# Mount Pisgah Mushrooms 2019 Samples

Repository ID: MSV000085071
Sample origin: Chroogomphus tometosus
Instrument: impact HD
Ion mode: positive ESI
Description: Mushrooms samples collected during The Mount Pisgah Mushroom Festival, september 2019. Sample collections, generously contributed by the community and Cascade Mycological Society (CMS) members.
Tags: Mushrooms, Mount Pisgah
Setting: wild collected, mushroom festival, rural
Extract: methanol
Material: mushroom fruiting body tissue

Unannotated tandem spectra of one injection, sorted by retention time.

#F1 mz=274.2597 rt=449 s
above 70% of base peak: m/z 274.2594
10-30%: m/z 256.2472 / 106.0579 / 88.0436
below 10%: m/z 105.0385 / 230.2329 / 257.2535 / 218.0901 / 193.0793 / 117.0406 / 179.0589

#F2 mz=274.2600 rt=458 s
above 70% of base peak: m/z 274.2597
10-30%: m/z 256.2492 / 105.0418
below 10%: m/z 117.0420 / 102.0628 / 230.2276 / 91.0231 / 111.0510 / 88.0454 / 155.0587 / 233.1147 / 193.0784

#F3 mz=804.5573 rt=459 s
above 70% of base peak: m/z 146.9573 / 621.4864 / 804.5590
30-70%: m/z 457.2285 / 745.4784 / 389.1628 / 622.4869 / 746.4846 / 599.5032
10-30%: m/z 458.2298 / 196.9628 / 600.5051 / 86.0648 / 575.5017

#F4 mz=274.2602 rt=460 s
above 70% of base peak: m/z 274.2602
10-30%: m/z 256.2473
below 10%: m/z 106.0563 / 191.0655 / 205.0831 / 88.0434 / 71.0519 / 230.2326 / 70.0309 / 149.0721

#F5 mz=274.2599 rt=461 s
above 70% of base peak: m/z 274.2583
10-30%: m/z 256.2466 / 88.0451 / 106.0592 / 105.0406
below 10%: m/z 254.2306 / 230.1226 / 230.2255 / 205.0809 / 155.0640 / 81.0356 / 123.0553 / 117.0401

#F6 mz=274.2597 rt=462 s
above 70% of base peak: m/z 274.2593
10-30%: m/z 256.2479 / 88.0430
below 10%: m/z 230.1224 / 233.1128 / 272.1142 / 257.2560 / 155.0637 / 173.0661 / 188.1251 / 272.2206

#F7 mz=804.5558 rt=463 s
above 70% of base peak: m/z 146.9572 / 621.4857 / 804.5543
30-70%: m/z 745.4809 / 746.4826 / 622.4899
10-30%: m/z 599.5059 / 465.2374 / 86.0657 / 600.5126 / 457.2281
below 10%: m/z 389.1618 / 164.9718 / 132.0746

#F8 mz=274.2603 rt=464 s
above 70% of base peak: m/z 274.2593
10-30%: m/z 88.0442 / 256.2477
below 10%: m/z 254.2357 / 100.0481 / 230.1211 / 106.0588 / 203.0671 / 102.0648 / 218.0914 / 257.2607

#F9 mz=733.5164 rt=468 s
above 70% of base peak: m/z 575.5037
30-70%: m/z 576.5078
10-30%: m/z 577.5131 / 263.2218
below 10%: m/z 239.2169 / 731.5677 / 637.4830 / 731.4291 / 389.1622 / 154.9841 / 551.3281 / 437.1940 / 95.0553 / 597.4850

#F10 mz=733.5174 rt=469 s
above 70% of base peak: m/z 575.5032
30-70%: m/z 576.5044
10-30%: m/z 263.2219
below 10%: m/z 239.2226 / 577.5065 / 637.4867 / 731.5553 / 337.2623 / 393.2250 / 135.0900 / 105.0407 / 95.0555 / 123.0883 / 619.3756

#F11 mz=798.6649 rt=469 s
above 70% of base peak: m/z 638.5849 / 798.6638
30-70%: m/z 621.4879 / 639.5925 / 606.5579
10-30%: m/z 745.4799 / 763.4199 / 146.9598 / 599.5081 / 607.5706 / 195.0783 / 461.2009
below 10%: m/z 132.0770 / 717.4479

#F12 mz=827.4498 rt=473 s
above 70% of base peak: m/z 483.2438 / 415.1756
30-70%: m/z 457.2245 / 389.1601 / 196.9621
10-30%: m/z 484.2511 / 416.1803 / 458.2349 / 825.7634
below 10%: m/z 132.0744 / 825.6202 / 390.1623 / 599.5082 / 827.4440

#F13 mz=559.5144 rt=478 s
above 70% of base peak: m/z 559.5153
10-30%: m/z 557.4980
below 10%: m/z 175.0361 / 259.0551 / 184.9583 / 181.0624 / 557.3435 / 123.0158 / 519.3150 / 237.0892 / 341.1906 / 104.0779 / 557.2913 / 499.2750

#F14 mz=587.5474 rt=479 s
above 70% of base peak: m/z 587.5472
below 10%: m/z 365.0990 / 541.2997 / 585.5173 / 585.4572 / 184.9606 / 437.1952 / 176.0416 / 181.0589 / 542.2952 / 175.0390 / 409.2145 / 281.0677 / 309.1509

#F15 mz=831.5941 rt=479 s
above 70% of base peak: m/z 831.5944
below 10%: m/z 437.1929 / 132.0763 / 484.2426 / 829.5803 / 829.6510 / 176.0440 / 482.2013 / 828.6075 / 599.4963 / 365.0967 / 587.5399 / 827.6702 / 225.1252

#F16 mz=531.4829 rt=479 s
above 70% of base peak: m/z 531.4830
10-30%: m/z 365.0944
below 10%: m/z 184.9606 / 366.1056 / 123.0529 / 529.3563 / 485.2794 / 181.0640 / 529.2280 / 150.0390 / 130.0370 / 179.0477

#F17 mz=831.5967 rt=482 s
above 70% of base peak: m/z 831.5957
below 10%: m/z 739.4158 / 365.0926 / 829.6985 / 133.0785 / 829.5740 / 97.0722 / 132.0770 / 207.0437 / 142.9215 / 717.4460 / 491.3656 / 829.6304 / 484.2510

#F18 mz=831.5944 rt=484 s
above 70% of base peak: m/z 831.5940
below 10%: m/z 389.1631 / 829.6622 / 744.4756 / 415.1704 / 451.2610 / 829.4234 / 132.0760 / 484.2410 / 483.2459 / 693.6188 / 717.4268 / 829.7112 / 237.0899

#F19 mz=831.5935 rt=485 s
above 70% of base peak: m/z 831.5946
below 10%: m/z 132.0760 / 718.4426 / 717.4417 / 295.1346 / 387.1871 / 193.0632 / 181.0619 / 829.6601 / 453.1668 / 367.1770 / 801.5959 / 195.0754 / 338.2680

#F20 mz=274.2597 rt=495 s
above 70% of base peak: m/z 274.2606
10-30%: m/z 88.0441 / 256.2460 / 106.0563
below 10%: m/z 254.2321 / 70.0315 / 212.2164 / 230.1243 / 203.0628

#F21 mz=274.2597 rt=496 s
above 70% of base peak: m/z 274.2604
10-30%: m/z 106.0575 / 256.2496
below 10%: m/z 88.0439 / 191.0651 / 230.1249 / 70.0310 / 254.2335 / 233.1169 / 155.0642 / 231.1139 / 102.0593 / 117.0456 / 272.2463

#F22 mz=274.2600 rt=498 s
above 70% of base peak: m/z 274.2594
10-30%: m/z 256.2472 / 106.0574
below 10%: m/z 88.0447 / 230.2311 / 102.0625 / 257.2549 / 254.2292 / 233.1153 / 230.1225 / 203.0652 / 212.2220 / 205.0838 / 84.0488

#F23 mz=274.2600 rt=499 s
above 70% of base peak: m/z 274.2605
10-30%: m/z 256.2467 / 106.0577
below 10%: m/z 102.0621 / 70.0311 / 217.0820 / 88.0436 / 117.0425 / 191.0655 / 146.9780

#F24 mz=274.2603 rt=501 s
above 70% of base peak: m/z 274.2592
10-30%: m/z 256.2465 / 88.0440
below 10%: m/z 254.2321 / 106.0565 / 257.2485 / 192.0732 / 230.2367 / 70.0303 / 255.2417 / 272.2433 / 178.0548 / 233.1110 / 215.0620

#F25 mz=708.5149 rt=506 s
above 70% of base peak: m/z 551.3283 / 607.3914 / 663.4553
30-70%: m/z 495.2627 / 552.3299 / 608.3975 / 664.4601
10-30%: m/z 496.2664 / 439.1954
below 10%: m/z 553.3323 / 665.4626 / 609.4031 / 437.1890 / 497.2725

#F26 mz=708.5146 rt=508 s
above 70% of base peak: m/z 551.3252 / 607.3916 / 495.2627 / 663.4534
30-70%: m/z 664.4587 / 608.3945 / 552.3292
10-30%: m/z 496.2673 / 439.1984
below 10%: m/z 665.4622 / 553.3354 / 609.3978 / 497.2679 / 365.0929

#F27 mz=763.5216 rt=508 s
above 70% of base peak: m/z 101.0410
10-30%: m/z 104.0775 / 575.4960 / 760.4800
below 10%: m/z 602.5242 / 102.0422 / 104.0413 / 603.5365 / 184.9596 / 176.0483 / 663.4551 / 761.4455 / 133.9935 / 551.3340

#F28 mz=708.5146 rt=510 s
above 70% of base peak: m/z 607.3907 / 551.3278 / 495.2626 / 663.4564
30-70%: m/z 552.3300 / 608.3949 / 664.4578
10-30%: m/z 496.2658
below 10%: m/z 665.4605 / 609.3945 / 439.1981 / 553.3295 / 497.2744 / 433.2989

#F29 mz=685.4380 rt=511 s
above 70% of base peak: m/z 685.4376

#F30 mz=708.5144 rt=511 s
above 70% of base peak: m/z 551.3266 / 607.3909 / 495.2621 / 663.4547
30-70%: m/z 608.3948 / 664.4586 / 552.3294
10-30%: m/z 496.2663 / 439.1970
below 10%: m/z 609.3950 / 665.4610 / 553.3328 / 497.2699 / 440.2029

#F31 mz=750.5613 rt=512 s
above 70% of base peak: m/z 607.3900 / 551.3259 / 663.4565
30-70%: m/z 495.2595 / 88.0813 / 608.3926 / 552.3270 / 664.4586
10-30%: m/z 86.0644 / 496.2626 / 609.4033 / 685.4412
below 10%: m/z 665.4648 / 87.0594

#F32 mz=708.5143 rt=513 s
above 70% of base peak: m/z 551.3260 / 607.3898 / 495.2624 / 663.4543
30-70%: m/z 608.3937 / 552.3292 / 664.4573
10-30%: m/z 496.2660 / 439.1974
below 10%: m/z 609.3990 / 553.3348 / 665.4607 / 440.2002 / 497.2687

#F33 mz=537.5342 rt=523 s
above 70% of base peak: m/z 282.2654
10-30%: m/z 283.2689 / 299.2919 / 281.2811
below 10%: m/z 300.2973 / 537.5318 / 284.2748 / 184.9574 / 200.9548 / 256.2471 / 162.0287 / 198.9742 / 310.2972 / 492.2526

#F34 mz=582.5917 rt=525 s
above 70% of base peak: m/z 282.2655
30-70%: m/z 299.2935 / 283.2685
10-30%: m/z 281.2816 / 537.5317 / 300.2974
below 10%: m/z 538.5369 / 254.2369 / 223.0758 / 365.0888 / 200.9530 / 162.0294 / 251.1100 / 123.0138

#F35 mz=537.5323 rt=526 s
above 70% of base peak: m/z 282.2647
10-30%: m/z 299.2912 / 283.2674 / 281.2800
below 10%: m/z 300.2977 / 176.0428 / 311.2841 / 537.5333 / 365.0968 / 184.9609 / 492.2573 / 158.9414 / 192.9868 / 535.3630

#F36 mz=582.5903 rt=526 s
above 70% of base peak: m/z 282.2654
30-70%: m/z 299.2931 / 281.2804 / 283.2696
10-30%: m/z 300.2965 / 537.5305
below 10%: m/z 184.9587 / 200.9556 / 538.5407 / 365.0990 / 205.0492 / 284.2718 / 301.3004 / 339.1673

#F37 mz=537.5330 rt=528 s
above 70% of base peak: m/z 282.2660
10-30%: m/z 283.2673 / 299.2917 / 281.2814 / 184.9620
below 10%: m/z 300.2961 / 284.2795 / 256.2516 / 537.5289 / 192.0579 / 311.2764 / 192.9909 / 176.0411 / 346.9615

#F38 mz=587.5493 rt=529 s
above 70% of base peak: m/z 587.5492
below 10%: m/z 365.0953 / 184.9599 / 541.2955 / 585.5339 / 200.9547 / 437.1929 / 585.4251 / 307.1394 / 400.8042 / 175.0327 / 542.3015 / 301.2994 / 162.0275

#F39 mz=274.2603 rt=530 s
above 70% of base peak: m/z 274.2595
10-30%: m/z 256.2487 / 88.0439
below 10%: m/z 191.0623 / 106.0573 / 70.0300 / 119.0560 / 160.0126 / 230.1248 / 255.2368 / 184.9572 / 213.2207 / 230.2294 / 205.0495

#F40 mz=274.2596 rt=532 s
above 70% of base peak: m/z 274.2592
10-30%: m/z 256.2471 / 106.0578 / 88.0457
below 10%: m/z 230.1219 / 257.2496 / 254.2323 / 230.2285 / 102.0591 / 218.0904 / 100.0456 / 184.9600 / 86.0287 / 193.0779

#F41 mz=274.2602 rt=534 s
above 70% of base peak: m/z 274.2597
10-30%: m/z 256.2479
below 10%: m/z 88.0444 / 102.0650 / 230.1209 / 272.1499 / 106.0555 / 218.0945 / 254.2299 / 257.2487 / 70.0309 / 212.2222 / 230.2343 / 205.0499

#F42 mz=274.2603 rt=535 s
above 70% of base peak: m/z 274.2599
10-30%: m/z 256.2476 / 88.0440
below 10%: m/z 191.0657 / 254.2340 / 230.1234 / 106.0577 / 230.2296 / 184.9604 / 100.0463 / 117.0408 / 70.0317 / 91.0252 / 218.0894

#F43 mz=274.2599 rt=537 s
above 70% of base peak: m/z 274.2605
10-30%: m/z 256.2477 / 102.0602
below 10%: m/z 106.0568 / 230.1230 / 230.2320 / 88.0435 / 212.2172 / 191.0714 / 70.0304 / 231.1129 / 179.0616 / 184.9593 / 254.2345

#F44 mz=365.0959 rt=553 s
above 70% of base peak: m/z 365.0952
30-70%: m/z 203.0324
10-30%: m/z 90.9457 / 158.9383
below 10%: m/z 162.0298 / 184.8681 / 184.9593 / 226.9380 / 320.0810

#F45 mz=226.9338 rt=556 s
above 70% of base peak: m/z 184.1847
10-30%: m/z 148.0619 / 90.9465 / 114.0996 / 185.1872 / 189.0942 / 69.0348 / 147.0671 / 97.0739
below 10%: m/z 116.9442 / 128.1156 / 83.0536 / 105.0385 / 111.0922

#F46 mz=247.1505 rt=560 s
above 70% of base peak: m/z 124.0602
10-30%: m/z 148.0628 / 165.0913
below 10%: m/z 135.9437 / 125.0641 / 107.0309 / 83.0287 / 136.9585 / 189.0927 / 120.9450 / 120.0526 / 118.9484 / 149.0623 / 145.9413

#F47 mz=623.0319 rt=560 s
above 70% of base peak: m/z 623.0314 / 540.0035
30-70%: m/z 477.9844
10-30%: m/z 558.0126 / 393.9605 / 475.9874 / 455.9821 / 413.9697 / 415.9671
below 10%: m/z 331.9427 / 540.9998 / 351.9513 / 289.9314 / 478.9753

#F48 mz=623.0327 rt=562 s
above 70% of base peak: m/z 623.0312 / 540.0038
10-30%: m/z 558.0157 / 477.9865 / 475.9890 / 455.9827 / 393.9647 / 413.9690 / 541.0078 / 331.9420 / 415.9654
below 10%: m/z 457.9843 / 351.9525 / 289.9290

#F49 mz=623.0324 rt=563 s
above 70% of base peak: m/z 623.0314 / 540.0037
30-70%: m/z 477.9855
10-30%: m/z 475.9884 / 558.0136 / 455.9803 / 393.9620 / 415.9664 / 413.9732
below 10%: m/z 331.9434 / 351.9511 / 541.0034 / 457.9787 / 289.9320

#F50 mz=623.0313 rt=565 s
above 70% of base peak: m/z 540.0038 / 623.0314
30-70%: m/z 477.9862
10-30%: m/z 558.0141 / 475.9905 / 393.9616 / 455.9821 / 413.9699 / 415.9672 / 331.9435 / 541.0066
below 10%: m/z 353.9471 / 289.9311 / 351.9479

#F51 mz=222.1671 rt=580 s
above 70% of base peak: m/z 222.1671
10-30%: m/z 97.9384 / 132.9435 / 113.9352
below 10%: m/z 116.9468 / 114.9311 / 89.9333 / 148.0897 / 131.9504 / 141.9339 / 150.9587 / 139.9549 / 175.9532 / 158.9461

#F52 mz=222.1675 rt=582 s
above 70% of base peak: m/z 222.1672
10-30%: m/z 97.9392
below 10%: m/z 116.9471 / 150.9558 / 132.9431 / 113.9355 / 141.9344 / 131.9461 / 148.0862 / 140.9334 / 84.9269 / 168.8997 / 155.9512 / 139.9540

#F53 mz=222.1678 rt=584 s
above 70% of base peak: m/z 222.1671
10-30%: m/z 97.9388
below 10%: m/z 132.9420 / 116.9466 / 148.0870 / 141.9327 / 113.9361 / 158.9479 / 198.9489 / 89.9330 / 142.9392 / 159.9446 / 107.0567 / 208.9459

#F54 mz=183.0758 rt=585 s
above 70% of base peak: m/z 97.9384
30-70%: m/z 113.9351
10-30%: m/z 118.9150 / 131.9469 / 141.9326 / 100.9025
below 10%: m/z 84.9272 / 136.9278 / 95.9433 / 116.9428 / 126.9416 / 128.9115 / 159.9448 / 90.9153

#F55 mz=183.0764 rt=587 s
above 70% of base peak: m/z 97.9389
10-30%: m/z 113.9357 / 118.9145 / 131.9474 / 84.9282 / 116.9449
below 10%: m/z 128.9114 / 141.9316 / 136.9280 / 72.9035 / 122.9220 / 100.9031 / 99.0138 / 115.9554

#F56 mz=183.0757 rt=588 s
above 70% of base peak: m/z 97.9386
30-70%: m/z 113.9355
10-30%: m/z 118.9151 / 116.9433 / 131.9472 / 141.9322 / 141.0000
below 10%: m/z 84.9281 / 126.9405 / 95.9426 / 136.9274 / 100.9020 / 176.9607 / 115.9505

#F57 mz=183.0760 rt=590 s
above 70% of base peak: m/z 97.9390
30-70%: m/z 113.9352
10-30%: m/z 118.9146 / 131.9499 / 116.9436 / 98.9433 / 100.9022
below 10%: m/z 72.9046 / 141.9344 / 115.9496 / 126.9413 / 90.9157 / 122.9863 / 141.0003

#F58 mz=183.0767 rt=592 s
above 70% of base peak: m/z 97.9379
30-70%: m/z 113.9360
10-30%: m/z 131.9475 / 141.9334
below 10%: m/z 136.9260 / 128.9141 / 118.9151 / 95.9425 / 126.9408 / 158.9441 / 183.0739 / 116.9440 / 100.9023 / 98.9427

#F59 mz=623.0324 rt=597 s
above 70% of base peak: m/z 623.0311 / 540.0042
30-70%: m/z 477.9843
10-30%: m/z 558.0157 / 393.9639 / 455.9821 / 475.9898 / 415.9655 / 331.9430
below 10%: m/z 413.9701 / 351.9509 / 541.0040 / 373.9568 / 353.9483

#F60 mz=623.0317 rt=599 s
above 70% of base peak: m/z 623.0314 / 540.0039
30-70%: m/z 477.9856
10-30%: m/z 558.0139 / 475.9874 / 455.9820 / 393.9621 / 413.9707 / 415.9678
below 10%: m/z 541.0054 / 331.9428 / 289.9305 / 351.9511 / 457.9760

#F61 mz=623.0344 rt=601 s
above 70% of base peak: m/z 623.0336 / 540.0065
30-70%: m/z 477.9854
10-30%: m/z 558.0182 / 393.9641 / 475.9914 / 455.9830 / 415.9672
below 10%: m/z 413.9717 / 541.0078 / 331.9444 / 289.9316 / 351.9497 / 373.9559
